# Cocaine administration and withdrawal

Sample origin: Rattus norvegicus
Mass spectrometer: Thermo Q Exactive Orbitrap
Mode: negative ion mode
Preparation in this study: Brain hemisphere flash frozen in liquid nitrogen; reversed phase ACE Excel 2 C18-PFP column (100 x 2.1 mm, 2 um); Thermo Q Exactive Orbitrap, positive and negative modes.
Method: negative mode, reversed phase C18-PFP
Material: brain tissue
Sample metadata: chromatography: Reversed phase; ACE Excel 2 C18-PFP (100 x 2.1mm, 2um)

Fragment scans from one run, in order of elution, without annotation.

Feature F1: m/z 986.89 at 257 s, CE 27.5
BEGIN PEAKS
804.41 <19>
826.21 <15>
935.05 <11>
940.95 <18>
949.69 <65>
950.64 <28>
956.01 <18>
957.08 <16>
962.64 <26>
963.72 <14>
964.76 <88>
965.70 <27>
971.77 <100>
972.77 <27>
END PEAKS

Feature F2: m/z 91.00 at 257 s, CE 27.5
BEGIN PEAKS
58.95 <4>
70.93 <7>
89.01 <4>
91.00 <100>
END PEAKS

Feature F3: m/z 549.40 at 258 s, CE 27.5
BEGIN PEAKS
233.19 <4>
305.24 <3>
386.14 <4>
415.34 <3>
463.35 <100>
464.43 <24>
487.33 <67>
488.43 <24>
504.44 <3>
505.39 <4>
506.24 <3>
530.84 <10>
531.44 <38>
532.40 <18>
END PEAKS

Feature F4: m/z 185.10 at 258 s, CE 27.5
BEGIN PEAKS
86.84 <3>
88.92 <9>
96.93 <4>
115.07 <17>
123.11 <5>
138.86 <13>
140.01 <8>
141.04 <41>
147.27 <4>
152.09 <4>
154.80 <3>
167.08 <100>
168.06 <5>
185.10 <43>
END PEAKS

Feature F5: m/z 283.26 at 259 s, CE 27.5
BEGIN PEAKS
131.07 <3>
194.95 <2>
239.05 <100>
240.24 <2>
264.11 <4>
265.16 <4>
END PEAKS

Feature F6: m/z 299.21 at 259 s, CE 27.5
BEGIN PEAKS
113.00 <3>
130.99 <7>
180.23 <6>
185.07 <5>
211.22 <3>
224.08 <100>
225.16 <12>
237.12 <19>
238.19 <4>
254.14 <5>
255.17 <23>
281.14 <17>
282.04 <4>
282.98 <7>
END PEAKS

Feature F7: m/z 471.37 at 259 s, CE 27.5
BEGIN PEAKS
334.31 <9>
352.27 <23>
353.34 <6>
356.36 <10>
396.30 <100>
397.24 <33>
409.37 <36>
410.40 <11>
414.17 <11>
427.39 <54>
428.24 <12>
452.09 <6>
453.30 <53>
454.31 <15>
END PEAKS

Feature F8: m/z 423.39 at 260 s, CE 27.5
BEGIN PEAKS
154.02 <90>
166.92 <30>
334.19 <29>
335.37 <21>
344.20 <18>
349.27 <17>
360.12 <24>
378.24 <77>
379.07 <34>
380.67 <49>
389.94 <32>
404.08 <25>
405.09 <100>
406.20 <49>
END PEAKS

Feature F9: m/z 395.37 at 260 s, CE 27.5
BEGIN PEAKS
123.97 <22>
186.25 <26>
247.85 <24>
277.24 <34>
300.99 <22>
320.31 <20>
323.09 <19>
350.14 <61>
350.94 <100>
352.03 <32>
367.77 <22>
376.04 <89>
377.21 <97>
378.20 <23>
END PEAKS

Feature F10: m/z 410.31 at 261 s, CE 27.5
BEGIN PEAKS
127.96 <52>
154.05 <8>
252.02 <8>
281.16 <100>
282.13 <16>
341.85 <8>
351.13 <5>
365.16 <12>
366.05 <25>
367.05 <7>
391.22 <4>
392.19 <18>
393.25 <4>
394.13 <3>
END PEAKS

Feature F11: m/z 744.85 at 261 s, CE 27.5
BEGIN PEAKS
307.04 <3>
697.17 <7>
699.74 <8>
700.68 <2>
703.80 <8>
709.53 <7>
710.24 <3>
728.85 <3>
732.80 <4>
734.73 <65>
735.40 <100>
END PEAKS

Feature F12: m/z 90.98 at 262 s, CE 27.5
BEGIN PEAKS
58.94 <4>
70.97 <7>
89.08 <4>
90.92 <100>
END PEAKS

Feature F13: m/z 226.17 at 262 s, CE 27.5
BEGIN PEAKS
83.04 <2>
167.10 <5>
181.03 <3>
182.27 <8>
183.99 <100>
185.05 <7>
207.16 <2>
208.63 <2>
END PEAKS

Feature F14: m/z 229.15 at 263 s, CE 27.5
BEGIN PEAKS
111.00 <100>
149.06 <3>
154.97 <5>
167.06 <5>
172.96 <2>
184.77 <21>
188.98 <32>
210.31 <4>
211.14 <3>
END PEAKS

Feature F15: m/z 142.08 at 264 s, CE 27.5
BEGIN PEAKS
57.98 <1>
71.03 <2>
71.98 <1>
95.03 <1>
96.94 <5>
97.82 <2>
99.03 <2>
100.98 <6>
112.96 <3>
114.03 <1>
123.06 <3>
126.16 <1>
127.07 <2>
142.04 <100>
END PEAKS

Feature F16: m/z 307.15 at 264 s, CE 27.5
BEGIN PEAKS
233.05 <3>
245.08 <3>
257.16 <4>
259.14 <100>
260.22 <21>
261.17 <85>
262.29 <23>
263.06 <16>
279.04 <6>
289.08 <7>
END PEAKS

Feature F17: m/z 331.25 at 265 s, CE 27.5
BEGIN PEAKS
161.42 <4>
162.05 <41>
163.11 <3>
189.14 <4>
243.16 <23>
244.19 <4>
253.21 <2>
269.10 <64>
270.27 <9>
287.15 <100>
288.33 <16>
312.19 <3>
313.20 <33>
314.26 <8>
END PEAKS

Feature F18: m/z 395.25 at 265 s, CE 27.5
BEGIN PEAKS
149.11 <10>
223.26 <15>
224.09 <17>
297.18 <20>
313.26 <10>
333.24 <17>
348.68 <10>
350.09 <20>
351.12 <100>
352.00 <26>
367.04 <13>
376.07 <27>
377.02 <69>
378.04 <32>
END PEAKS

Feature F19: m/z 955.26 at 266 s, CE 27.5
BEGIN PEAKS
922.84 <2>
928.99 <12>
931.54 <14>
932.32 <6>
934.15 <18>
934.88 <5>
937.71 <100>
940.37 <6>
940.97 <5>
END PEAKS

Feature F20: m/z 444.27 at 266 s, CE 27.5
BEGIN PEAKS
127.97 <29>
145.96 <39>
225.07 <12>
271.20 <21>
272.13 <6>
314.23 <21>
315.27 <34>
316.21 <9>
385.14 <6>
399.16 <9>
400.29 <97>
401.33 <19>
426.26 <100>
427.25 <38>
END PEAKS

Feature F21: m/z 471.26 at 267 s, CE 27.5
BEGIN PEAKS
153.53 <21>
323.07 <36>
395.57 <100>
396.94 <55>
408.42 <30>
426.10 <59>
427.09 <67>
428.16 <43>
434.04 <24>
440.46 <44>
448.70 <31>
452.39 <84>
453.37 <62>
457.25 <33>
END PEAKS

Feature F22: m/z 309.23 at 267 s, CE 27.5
BEGIN PEAKS
247.23 <100>
248.19 <16>
265.22 <3>
291.15 <52>
292.19 <11>
END PEAKS

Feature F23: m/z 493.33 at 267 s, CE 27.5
BEGIN PEAKS
373.35 <21>
374.37 <11>
448.90 <3>
474.51 <5>
475.28 <100>
476.31 <34>
493.22 <3>
END PEAKS

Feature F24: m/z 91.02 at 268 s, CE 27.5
BEGIN PEAKS
58.99 <3>
71.00 <6>
89.00 <4>
90.94 <100>
END PEAKS

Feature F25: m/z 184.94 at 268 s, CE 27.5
BEGIN PEAKS
68.90 <12>
89.02 <32>
89.86 <7>
96.96 <38>
113.95 <6>
114.92 <41>
123.22 <15>
140.07 <8>
140.99 <90>
154.93 <9>
156.99 <7>
165.95 <17>
167.05 <100>
185.12 <89>
END PEAKS

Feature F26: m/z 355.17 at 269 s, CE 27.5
BEGIN PEAKS
161.89 <62>
162.85 <4>
193.04 <4>
263.05 <3>
310.42 <21>
311.19 <100>
312.23 <5>
336.16 <4>
337.10 <6>
338.20 <4>
END PEAKS

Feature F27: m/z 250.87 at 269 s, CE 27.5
BEGIN PEAKS
137.08 <4>
179.05 <5>
187.00 <6>
188.93 <33>
199.94 <3>
205.17 <6>
206.61 <100>
207.42 <5>
208.03 <4>
220.22 <8>
232.15 <5>
233.03 <13>
234.20 <6>
235.11 <11>
END PEAKS

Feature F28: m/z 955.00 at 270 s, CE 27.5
BEGIN PEAKS
922.66 <4>
925.57 <4>
928.67 <12>
929.32 <2>
931.32 <12>
932.13 <4>
933.87 <15>
937.40 <100>
938.21 <13>
940.46 <6>
END PEAKS

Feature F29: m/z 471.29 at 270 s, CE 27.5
BEGIN PEAKS
194.99 <9>
341.06 <7>
349.03 <5>
356.06 <7>
390.47 <5>
426.47 <15>
427.46 <16>
428.31 <6>
438.30 <6>
448.71 <5>
450.26 <6>
452.26 <15>
453.39 <100>
454.30 <29>
END PEAKS

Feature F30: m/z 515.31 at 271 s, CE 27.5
BEGIN PEAKS
393.28 <2>
411.25 <29>
412.25 <10>
497.20 <100>
498.33 <28>
END PEAKS
